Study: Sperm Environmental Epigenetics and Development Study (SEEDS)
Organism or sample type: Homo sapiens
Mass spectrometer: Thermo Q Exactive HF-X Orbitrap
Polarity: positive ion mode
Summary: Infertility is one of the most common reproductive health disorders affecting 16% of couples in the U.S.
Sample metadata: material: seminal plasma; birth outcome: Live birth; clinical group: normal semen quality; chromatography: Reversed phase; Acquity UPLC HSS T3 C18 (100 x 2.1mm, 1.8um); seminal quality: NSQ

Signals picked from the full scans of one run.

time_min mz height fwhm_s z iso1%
7.28 810.8002 8.7e5 25 - -
7.30 134.9965 9.3e6 13 - -
7.30 953.9792 5.2e6 6 3 95
7.30 953.8121 3.5e6 6 3 166
7.30 590.0945 3.0e6 11 - -
7.30 590.2948 2.7e6 11 - -
7.30 661.3357 2.1e6 6 - -
7.30 818.1266 1.9e6 5 - -
7.30 817.9831 1.8e6 5 - -
7.30 479.3117 1.1e6 5 - -
7.30 636.4322 1.1e6 10 - -
7.30 632.9004 1.1e6 10 - -
7.30 636.5440 9.0e5 6 - -
7.33 606.5629 2.3e7 8 - -
7.33 807.4125 1.5e7 8 3 121
7.33 609.5653 7.9e6 8 - -
7.33 239.0889 7.2e6 6 - -
7.33 609.3147 5.9e6 8 2 84
7.33 657.1167 2.6e6 11 2 80
7.33 657.3687 2.3e6 13 2 67
7.33 656.8660 1.6e6 6 - -
7.33 671.6205 1.3e6 22 - -
7.33 878.2679 1.3e6 8 - -
7.33 497.3222 1.2e6 11 - -
7.36 548.2970 1.9e6 6 - -
7.36 548.5479 1.4e6 13 - -
7.36 365.1933 9.0e5 6 - -
7.38 581.0553 3.4e6 8 - -
7.38 580.8046 2.9e6 8 - -
7.38 392.1814 2.8e6 16 1 19
7.38 712.8643 2.0e6 6 - -
7.38 603.3393 1.4e6 14 1 38
7.38 810.9992 9.9e5 14 - -
7.41 196.0029 1.4e7 35 - -
7.41 743.1296 4.9e6 6 - -
7.41 594.7049 4.5e6 8 - -
7.41 594.9054 3.8e6 6 - -
7.41 743.3803 3.7e6 6 - -
7.41 737.3664 3.5e6 11 2 52
7.41 487.0257 2.4e6 10 - -
7.41 171.0335 2.4e6 271 - -
7.41 737.1159 2.3e6 10 2 137
7.41 487.2779 1.3e6 10 - -
7.41 225.1097 1.1e6 10 - -
7.44 118.1227 1.8e7 59 - -
7.44 571.8962 6.3e6 6 - -
7.44 714.6188 5.9e6 5 2 54
7.44 572.0969 5.1e6 5 - -
7.44 708.8557 3.7e6 5 - -
7.44 567.2855 2.6e6 10 - -
7.44 708.6050 2.4e6 5 2 122
7.44 567.4864 2.1e6 5 - -
7.44 567.0854 2.0e6 5 - -
7.44 567.6866 1.3e6 8 - -
7.44 709.3572 1.1e6 8 - -
7.46 139.0730 2.0e7 21 - -
7.46 163.9767 1.9e7 13 - -
7.46 624.7216 3.6e6 6 - -
7.46 624.9227 3.5e6 13 - -
7.46 546.2598 2.3e6 6 - -
7.46 780.6505 2.1e6 11 2 87
7.46 624.5209 1.8e6 19 1 65
7.46 211.1441 1.6e6 6 - -
7.46 780.3996 1.4e6 11 2 136
7.46 520.7690 1.0e6 5 3 78
7.49 606.3077 1.5e7 6 - -
7.49 606.0570 1.1e7 6 2 92
7.49 637.0645 8.5e6 6 - -
7.52 625.3246 3.1e6 13 - -
7.52 625.1238 2.7e6 16 - -
7.52 500.2596 1.8e6 6 - -
7.52 671.8724 1.0e6 25 2 87
7.54 363.6887 4.1e6 8 - -
7.54 330.2271 3.3e6 5 - -
7.54 594.9016 2.5e6 11 - -
7.54 595.3029 1.4e6 22 - -
7.54 364.2082 1.1e6 6 - -
7.54 438.2848 9.8e5 14 - -
7.57 826.4099 1.2e6 11 - -
7.57 672.1218 1.0e6 16 - -
7.57 661.5313 9.7e5 14 - -
7.60 833.9140 6.1e6 5 - -
7.60 833.7473 6.0e6 6 - -
7.60 834.0813 4.1e6 6 - -
7.60 834.2482 2.8e6 5 - -
7.60 506.2862 2.4e6 8 - -
7.60 834.4147 2.0e6 5 - -
7.62 606.3074 2.3e7 6 1 5
7.62 606.0569 1.6e7 6 2 93
7.62 606.8087 7.0e6 6 - -
7.62 741.1800 5.3e6 5 - -
7.62 807.7402 5.1e6 6 3 118
7.62 740.9794 4.4e6 5 - -
7.62 741.3807 3.3e6 5 - -
7.62 394.2587 1.9e6 6 - -
7.62 740.7791 1.9e6 5 - -
7.62 743.1248 1.5e6 11 - -
7.62 926.4745 1.1e6 5 - -
7.65 508.3020 2.2e7 6 1 30
7.65 196.0029 1.4e7 29 1 4
